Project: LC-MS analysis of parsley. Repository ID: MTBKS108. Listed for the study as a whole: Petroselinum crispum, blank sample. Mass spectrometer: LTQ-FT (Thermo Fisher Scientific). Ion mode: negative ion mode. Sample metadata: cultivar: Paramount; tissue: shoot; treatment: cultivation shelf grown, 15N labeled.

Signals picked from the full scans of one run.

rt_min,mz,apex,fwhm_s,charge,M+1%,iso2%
13.91,979.1554,3.7e4,6,-,-,-
13.91,1343.9050,3.2e4,16,-,-,-
13.91,518.7157,2.4e4,10,-,-,-
13.91,613.6952,2.3e4,16,-,-,-
13.91,750.9928,2.3e4,14,-,-,-
13.91,191.0191,2.2e4,12,-,-,-
13.91,520.2150,2.2e4,14,-,-,-
13.93,618.1450,9.3e4,7,-,-,-
13.93,693.1933,8.6e4,7,-,-,-
13.93,308.0704,3.2e4,10,-,-,-
13.93,614.2036,3.1e4,22,-,-,-
13.93,777.1930,2.6e4,10,-,-,-
13.93,552.7871,2.4e4,11,-,-,-
13.93,789.6922,2.1e4,9,-,-,-
13.96,651.1831,6.1e4,14,-,-,-
13.96,383.1191,3.5e4,9,-,-,-
13.96,443.0889,3.5e4,13,-,-,-
13.96,614.1676,2.7e4,11,-,-,-
13.96,699.0861,2.6e4,8,-,-,-
13.96,690.9370,2.5e4,10,-,-,-
13.96,657.0975,2.4e4,5,-,-,-
13.96,767.2451,2.1e4,8,-,-,-
13.99,725.2343,5.7e4,9,1,28,-
14.02,347.0020,3.2e4,14,-,-,-
14.10,304.9914,5.4e4,14,-,-,-
14.10,365.0852,4.8e4,12,-,-,-
14.17,759.1226,2.5e4,12,1,27,-
14.20,513.0944,4.5e4,22,1,26,-
14.23,374.9968,8.0e4,26,1,11,8
14.26,621.0342,2.5e4,20,-,-,-
14.30,891.0114,2.8e4,13,1,36,-
14.30,825.0734,2.1e4,24,-,-,-
14.34,686.9847,5.9e4,15,1,23,-
14.34,1029.1017,3.7e4,18,1,47,22
14.34,337.0411,3.6e4,20,1,13,-
14.34,460.9658,2.6e4,18,-,-,-
14.34,1129.2351,2.2e4,20,1,37,-
14.34,459.9579,2.2e4,14,-,-,-
14.34,887.2513,2.1e4,24,1,33,-
14.42,573.1671,7.7e4,19,1,21,-
14.50,759.1230,2.3e4,16,1,22,-
14.53,717.1124,2.1e4,16,1,26,-
14.57,503.1616,1.0e5,20,1,20,-
14.57,515.1250,5.3e4,16,1,25,-
14.57,304.9914,3.6e4,18,-,-,-
14.57,445.1197,2.3e4,21,1,21,-
14.61,645.1880,2.4e4,20,1,32,-
14.65,433.0024,2.3e4,15,-,-,-
14.68,362.9969,4.0e4,13,1,12,-
14.75,253.0928,7.2e4,11,-,-,-
14.79,518.9792,2.2e4,49,-,-,-
14.83,993.1014,3.1e4,49,1,35,-
14.83,837.2137,2.6e4,34,1,44,-
14.87,880.9673,3.8e4,49,1,28,23
14.87,423.0004,2.7e4,46,1,19,-
14.91,778.0728,2.2e4,32,-,-,-
14.94,407.0045,3.8e4,40,-,-,-
14.94,652.9820,2.5e4,46,-,-,-
14.98,651.9882,3.4e4,46,1,17,15
15.02,627.9847,5.0e4,30,-,-,-
15.02,435.9579,4.2e4,40,1,46,-
15.05,613.0290,1.1e5,38,1,19,8
15.05,628.9927,8.5e4,38,1,19,8
15.05,383.0465,8.5e4,25,1,13,-
15.05,191.0181,2.3e4,25,-,-,-
15.17,877.2092,3.2e4,45,-,-,-
15.21,422.0056,5.2e4,49,1,5,-
15.42,191.0199,6.5e4,18,-,-,-
15.54,362.9968,4.6e4,33,1,11,8
16.11,476.1333,3.2e4,92,-,-,-
16.47,253.0929,6.0e4,28,-,-,-
16.47,304.9914,5.2e4,70,-,-,-
16.47,476.9686,2.6e4,78,-,-,-
16.47,454.9761,2.5e4,58,1,12,-
16.90,685.1823,2.2e4,190,-,-,-
17.23,253.0928,6.0e4,28,-,-,-
17.78,517.1405,3.7e4,80,1,20,5
18.02,253.0928,6.7e4,23,-,-,-
18.11,253.0928,6.9e4,94,1,11,2
18.11,661.1823,5.4e4,94,1,27,-
19.46,387.1140,5.8e4,188,-,-,-
19.96,385.1348,6.7e4,59,1,13,2
20.05,605.1933,1.1e5,7,1,23,-
20.05,337.0774,1.1e5,7,-,-,-
20.05,351.0407,3.6e4,7,-,-,-
20.09,661.1152,7.8e4,6,-,-,-
20.09,979.1569,3.7e4,6,-,-,-
20.09,341.0573,2.5e4,6,-,-,-
20.12,861.1069,9.9e4,6,1,27,-
20.12,811.1992,6.3e4,8,1,34,-
20.12,543.0678,5.9e4,8,-,-,-
20.12,500.0975,5.2e4,6,-,-,-
20.12,797.2200,4.5e4,8,-,-,-
20.12,811.1690,3.7e4,8,-,-,-
20.12,529.1046,3.3e4,8,1,17,-
20.12,860.1100,2.4e4,6,-,-,-
20.15,395.0465,6.0e4,7,1,16,-
20.15,383.0465,5.1e4,11,1,14,4
20.15,407.0464,5.0e4,8,-,-,-
20.15,619.1343,3.2e4,10,1,24,83
20.15,731.0763,2.3e4,11,1,30,-
20.19,627.9847,3.8e4,11,-,-,-
20.19,628.9929,2.6e4,11,-,-,-
20.19,613.0287,2.2e4,11,-,-,-
20.23,191.0198,1.0e5,9,1,6,-
20.23,421.0023,9.9e4,14,1,12,7
20.23,435.9579,3.1e4,14,1,25,-
20.46,283.1033,5.2e4,12,1,10,-
20.54,661.1830,3.3e4,67,1,27,8
20.66,469.1561,5.2e4,18,1,18,-
20.74,616.1296,5.0e4,16,-,-,-
20.85,545.2218,3.9e4,20,1,20,-
20.99,387.1143,4.8e4,101,1,13,-
20.99,515.1747,3.9e4,25,1,20,-
20.99,253.0900,2.1e4,8,-,-,-
21.09,561.2016,2.8e4,21,1,16,-
21.09,387.0932,2.6e4,30,1,13,-
21.09,595.1879,2.4e4,26,1,30,-
21.09,843.1053,2.2e4,39,-,-,-
21.12,727.2295,5.6e4,45,1,32,10
21.12,337.1269,4.0e4,17,1,17,23
21.12,468.1723,2.9e4,19,-,-,-
21.12,647.2346,2.3e4,15,1,26,-
21.16,469.1692,1.1e5,19,1,17,-
21.16,313.1140,3.0e4,19,1,12,-
21.16,353.1581,2.9e4,17,1,14,-
21.16,531.1930,2.3e4,45,-,-,-
21.20,254.0962,7.9e4,18,1,20,-
21.20,485.2006,2.7e4,20,1,23,-
21.23,387.1389,2.5e4,68,1,20,-
21.31,375.1062,2.9e4,59,1,17,-
21.31,403.1224,2.5e4,41,1,14,-
21.39,471.1718,4.6e4,28,1,18,-
21.42,473.1510,9.1e4,73,1,16,-
21.46,469.0964,4.2e4,94,-,-,-
21.95,487.1667,6.8e4,47,1,21,-
22.07,527.1748,2.3e4,58,1,23,-
22.76,253.0928,8.5e4,32,-,-,-
23.02,487.1666,8.2e4,15,1,15,2
23.06,369.1401,2.5e4,20,1,14,-
23.10,297.1188,8.1e4,7,-,-,-
23.67,503.1618,4.3e4,15,1,18,4
23.67,785.2924,4.0e4,12,1,39,8
23.71,503.1981,6.3e4,17,1,16,3
23.92,485.1510,2.2e4,31,-,-,-
24.13,455.1403,2.5e4,26,1,18,3
24.39,685.1822,7.9e4,27,1,26,8
24.47,645.1880,3.6e4,61,1,26,6
24.72,540.1005,3.8e4,27,-,-,-
24.72,297.1190,3.6e4,14,1,12,-
24.72,483.0793,2.2e4,20,-,-,-
24.79,473.1875,1.0e5,12,1,19,-
24.79,415.1455,5.7e4,13,1,15,-
24.79,387.0933,2.5e4,12,-,-,-
24.82,501.1826,9.2e4,16,1,19,-
24.82,605.2300,2.3e4,14,1,29,-
24.85,469.0965,5.0e4,18,1,14,-
24.85,487.1668,4.1e4,14,1,18,-
24.85,457.1561,3.5e4,18,-,-,-
24.85,669.2248,3.4e4,16,1,22,-
24.85,1120.6308,2.5e4,16,-,-,-
24.85,429.1250,2.3e4,16,-,-,-
24.85,385.1254,2.3e4,10,1,26,-
24.88,1077.4104,8.1e4,10,2,99,-
24.88,732.1774,4.9e4,14,1,38,-
24.88,843.1050,4.4e4,14,-,-,-
24.88,964.8354,3.8e4,14,-,-,-
24.88,517.7216,3.7e4,14,-,-,-
24.88,1247.4816,3.5e4,10,2,108,-
24.88,562.9547,3.5e4,16,-,-,-
24.88,614.7426,3.4e4,16,-,-,-
24.88,519.2143,3.4e4,14,1,27,-
24.88,962.2574,3.2e4,14,-,-,-
24.88,612.6513,3.1e4,16,-,-,-
24.88,385.1277,2.9e4,14,1,21,-
24.88,967.4268,2.8e4,14,-,-,-
24.88,516.9785,2.7e4,14,-,-,-
24.88,959.6937,2.7e4,14,-,-,-
24.88,561.2003,2.7e4,14,-,-,-
24.88,424.1459,2.6e4,14,1,21,-
24.88,560.3272,2.5e4,16,-,-,-
24.88,747.0974,2.5e4,16,-,-,-
24.88,207.0869,2.5e4,20,-,-,-
24.88,539.1019,2.5e4,16,-,-,-
24.88,1124.1283,2.3e4,14,-,-,-
24.88,481.1373,2.2e4,16,-,-,-
24.88,673.2276,2.2e4,14,-,-,-
24.88,377.1034,2.1e4,18,-,-,-
24.88,675.7542,2.1e4,14,-,-,-
24.92,375.1064,5.8e4,18,-,-,-
24.92,402.1253,5.7e4,16,1,16,8
24.92,403.1223,3.9e4,16,1,11,-
24.92,750.2099,3.3e4,14,-,-,-
24.92,207.0876,2.9e4,12,-,-,-
24.92,562.0761,2.7e4,16,-,-,-
24.92,677.0243,2.4e4,14,-,-,-
24.92,748.6504,2.3e4,14,-,-,-
24.92,614.2041,2.1e4,6,-,-,-
24.92,571.1469,2.1e4,14,-,-,-
24.92,437.1066,2.0e4,18,-,-,-
24.96,253.0929,5.8e4,31,1,15,-
24.96,649.2561,2.5e4,14,1,24,-
25.12,421.1350,3.8e4,15,1,19,-
25.16,253.0929,5.6e4,13,1,10,-
25.28,547.1880,3.3e4,23,1,20,-
25.32,693.2450,3.4e4,31,1,32,-
25.57,591.2137,3.5e4,38,1,22,4
25.69,309.1188,4.4e4,29,1,12,-
25.72,297.1189,3.7e4,14,1,11,-
25.76,253.0928,5.6e4,21,1,9,2
25.76,553.1773,2.1e4,26,1,26,-
25.80,389.1087,2.2e4,12,1,16,-
25.93,429.1612,2.9e4,15,1,19,-
25.97,385.1348,9.9e4,15,1,14,2
25.97,339.1295,4.9e4,15,1,14,-
26.01,457.1560,2.4e4,14,1,20,-
26.05,635.2401,3.3e4,14,1,32,7
26.09,591.2137,4.1e4,12,1,27,-
26.12,540.1005,5.1e4,14,-,-,-
26.16,421.1349,3.6e4,18,1,18,-
26.24,409.1712,9.3e4,18,1,14,2
26.27,441.1610,5.7e4,23,1,16,-
26.31,253.0928,5.2e4,13,-,-,-
26.35,591.2139,3.0e4,12,1,25,-
26.35,517.2135,2.3e4,16,1,21,-
26.35,659.2763,2.1e4,23,1,33,-
26.43,253.0929,5.0e4,14,-,-,-
26.43,533.1544,2.4e4,12,1,19,-
26.51,309.1189,4.8e4,16,1,11,-
26.55,237.0437,9.6e4,14,1,9,4
26.55,475.0946,3.2e4,14,1,17,11
26.58,237.0438,1.1e5,14,1,8,4
26.62,567.1040,3.7e4,16,1,17,-
26.70,268.1119,6.9e4,18,1,5,-
26.70,349.0728,4.1e4,16,1,16,5
26.74,367.0703,2.4e4,21,-,-,-
26.74,324.1297,2.2e4,14,1,11,-
26.77,311.1346,4.5e4,23,1,14,-
26.81,553.1773,4.1e4,12,1,23,-
26.81,507.1718,2.2e4,12,1,26,-
26.89,421.1350,2.8e4,26,1,19,-
26.89,395.1557,2.2e4,19,1,16,-
26.93,409.1713,5.8e4,21,-,-,-
26.93,535.1666,3.3e4,19,1,25,-
26.97,441.1610,8.0e4,17,1,17,2
26.97,429.1611,7.9e4,19,1,16,2
26.97,253.0928,5.1e4,12,-,-,-
26.97,461.1298,3.7e4,19,1,21,-
27.01,327.1295,5.0e4,14,1,13,-
27.01,609.1044,2.2e4,14,1,21,-
27.01,567.1042,2.1e4,14,-,-,-
27.13,237.0439,3.2e4,12,1,10,-
27.17,693.1909,7.6e4,14,1,25,6
27.20,457.1560,6.8e4,29,1,19,-
27.20,253.0929,5.1e4,28,1,12,-
27.20,589.1620,3.3e4,19,1,20,-
27.25,493.1560,4.3e4,19,1,23,-
27.25,447.1507,4.1e4,19,1,23,-
27.25,903.2990,2.9e4,14,1,43,11
27.25,311.1347,2.6e4,17,-,-,-
27.25,369.1401,2.1e4,30,1,14,-
27.29,749.2350,9.8e4,15,1,28,7
27.33,587.1826,5.4e4,12,1,24,-
27.41,677.2505,3.7e4,14,1,25,7
27.41,839.3033,2.5e4,16,1,32,-
27.45,383.1557,3.6e4,16,1,14,-
27.49,297.1191,3.4e4,34,1,10,-
27.52,469.1198,4.4e4,22,1,21,-
27.56,347.0983,2.9e4,28,1,18,-
27.56,441.1613,2.4e4,15,-,-,-
27.56,407.1558,2.1e4,10,1,20,-
27.59,553.1774,3.2e4,19,1,21,-
27.62,547.1704,5.1e4,13,1,14,-
27.62,421.1351,2.6e4,13,-,-,-
27.62,399.1419,2.1e4,15,-,-,-
27.65,253.0930,5.0e4,19,-,-,-
27.65,461.1302,4.0e4,11,1,22,-
27.65,543.2425,3.6e4,13,1,23,-
27.65,533.1909,3.2e4,15,1,25,-
27.65,633.2612,2.8e4,15,1,35,-
27.65,823.2715,2.8e4,15,1,38,-
27.65,567.0915,2.1e4,13,-,-,-
27.69,597.2037,6.5e4,13,1,26,-
27.69,221.1031,2.2e4,11,-,-,-
27.73,753.3033,4.3e4,13,1,40,-
27.73,825.3236,3.8e4,13,1,32,-
27.73,760.2092,2.9e4,13,1,26,-
27.73,701.2635,2.5e4,15,1,39,-
27.73,399.1425,2.4e4,13,-,-,-
27.73,399.1577,2.3e4,15,-,-,-
27.80,411.1507,7.3e4,13,1,14,-
27.80,911.2885,4.5e4,9,1,45,-
27.80,749.2358,3.1e4,11,1,31,-
27.80,789.2669,3.0e4,24,1,34,-
27.84,447.1508,5.7e4,11,-,-,-
27.84,493.1562,5.3e4,13,1,26,-
27.91,435.1143,2.8e4,18,1,18,-
28.06,705.2821,2.1e4,20,-,-,-
28.09,543.2426,5.1e4,13,1,22,-
28.09,843.1052,4.1e4,18,-,-,-
28.09,614.7433,3.2e4,18,-,-,-
28.09,612.6511,3.0e4,18,-,-,-
28.09,677.0253,2.9e4,15,-,-,-
28.09,516.9778,2.9e4,18,-,-,-
28.09,1120.6296,2.7e4,15,-,-,-
28.09,560.3265,2.4e4,18,-,-,-
28.09,1124.1282,2.4e4,18,-,-,-
28.09,675.7545,2.3e4,15,-,-,-
28.09,518.4668,2.1e4,15,-,-,-
28.11,825.3237,5.2e4,18,1,50,13
28.11,483.1122,5.1e4,20,-,-,-
28.11,760.2093,4.4e4,15,1,38,-
28.11,809.3294,4.2e4,13,1,42,17
28.11,417.1379,4.2e4,20,1,15,-
28.11,562.9551,4.1e4,18,-,-,-
28.11,221.1029,4.0e4,13,-,-,-
28.11,587.1830,4.0e4,13,1,35,-
28.11,547.1705,3.8e4,13,1,29,-
28.11,964.8358,3.6e4,20,-,-,-
28.11,962.2570,3.5e4,20,-,-,-
28.11,517.7213,3.4e4,18,-,-,-
28.11,519.2144,3.3e4,18,1,36,-
28.11,561.2008,3.2e4,22,-,-,-
28.11,967.4283,3.1e4,15,-,-,-
28.11,750.2104,3.1e4,20,-,-,-
28.11,562.0761,2.9e4,20,-,-,-
28.11,959.6921,2.8e4,20,-,-,-
28.11,747.0967,2.7e4,18,-,-,-
28.11,481.1371,2.3e4,18,-,-,-
28.11,673.2273,2.3e4,15,-,-,-
28.11,690.9481,2.3e4,7,-,-,-
28.11,1122.3759,2.2e4,18,-,-,-
28.11,614.1764,2.1e4,18,-,-,-
28.11,555.1333,2.1e4,46,1,28,-
28.11,542.2090,2.1e4,13,1,42,-
28.11,563.8367,2.1e4,18,-,-,-
28.15,416.1409,8.6e4,22,-,-,-
28.15,389.1219,7.0e4,20,1,16,32
28.15,485.1877,2.7e4,22,1,23,-
28.15,748.6504,2.3e4,20,-,-,-
28.17,691.2665,7.0e4,13,1,32,-
28.17,553.1777,4.1e4,14,1,23,-
28.17,597.2037,2.8e4,13,1,30,-
28.28,409.1714,4.3e4,17,1,17,-
28.32,347.0983,7.3e4,14,1,13,-
28.36,391.1609,6.7e4,14,1,17,-
28.36,435.1143,2.8e4,14,1,18,-
28.36,409.1349,2.5e4,14,1,16,-
28.43,639.2507,2.1e4,12,1,28,-
28.47,455.1407,4.2e4,14,1,19,-
28.47,455.1773,2.6e4,30,1,22,-
28.51,749.2365,6.5e4,12,1,27,-
28.51,361.1142,4.4e4,21,1,16,-
28.51,345.0830,4.1e4,16,1,14,-
28.51,479.1411,3.6e4,16,1,18,-
28.55,299.0774,2.1e4,19,1,12,-
28.59,675.2497,9.9e4,14,1,27,-
28.59,381.1537,3.3e4,16,-,-,-
28.59,117.4385,2.5e4,7,-,-,-
28.63,631.2104,6.9e4,16,1,17,6
28.63,609.1662,4.0e4,16,1,19,14
28.63,629.2675,2.6e4,16,1,25,-
28.63,635.2051,2.3e4,23,1,24,24
28.67,657.2624,1.1e5,16,1,24,-
28.67,640.0955,5.9e4,16,1,11,-
28.67,935.2002,5.3e4,14,1,33,15
28.67,919.2377,5.3e4,16,1,36,7
28.67,339.0936,3.9e4,19,1,9,-
28.67,207.0876,3.1e4,16,-,-,-
28.67,427.1099,2.8e4,23,1,12,-
28.67,611.1419,2.7e4,19,1,29,-
28.67,751.2320,2.7e4,19,1,28,-
28.70,253.0930,6.8e4,59,-,-,-
28.70,765.2688,5.4e4,12,1,30,-
28.70,749.2740,3.2e4,16,1,35,-
28.74,471.1725,3.8e4,14,-,-,-
28.74,703.2321,2.2e4,12,1,26,-
28.74,639.2151,2.1e4,14,1,31,-
28.78,775.1442,5.6e4,18,1,23,14
28.82,655.2456,6.6e4,14,1,28,-
28.82,697.2931,2.9e4,16,-,-,-
28.86,407.1559,2.3e4,14,1,15,-
28.86,449.2031,2.2e4,14,1,26,-
28.86,429.1615,2.2e4,11,-,-,-
28.93,381.1533,4.2e4,11,1,14,-
28.93,309.1191,2.4e4,18,-,-,-
29.01,603.2146,8.9e4,14,1,25,-
29.01,345.0828,4.6e4,16,1,15,-
29.05,645.2254,9.9e4,16,1,25,-
29.05,361.1142,7.8e4,14,1,15,-
29.05,253.0929,5.6e4,18,-,-,-
29.05,625.2357,2.1e4,11,1,30,-
29.08,785.2731,1.1e5,14,1,31,7
29.08,295.1036,8.5e4,16,-,-,-
29.08,625.1394,7.9e4,16,1,24,-
29.08,573.2045,4.4e4,14,1,20,-
29.08,640.0950,3.2e4,16,1,18,-
29.08,589.2354,3.0e4,16,1,27,-
29.08,339.0935,2.6e4,16,1,13,-
29.08,919.2372,2.3e4,14,1,43,-
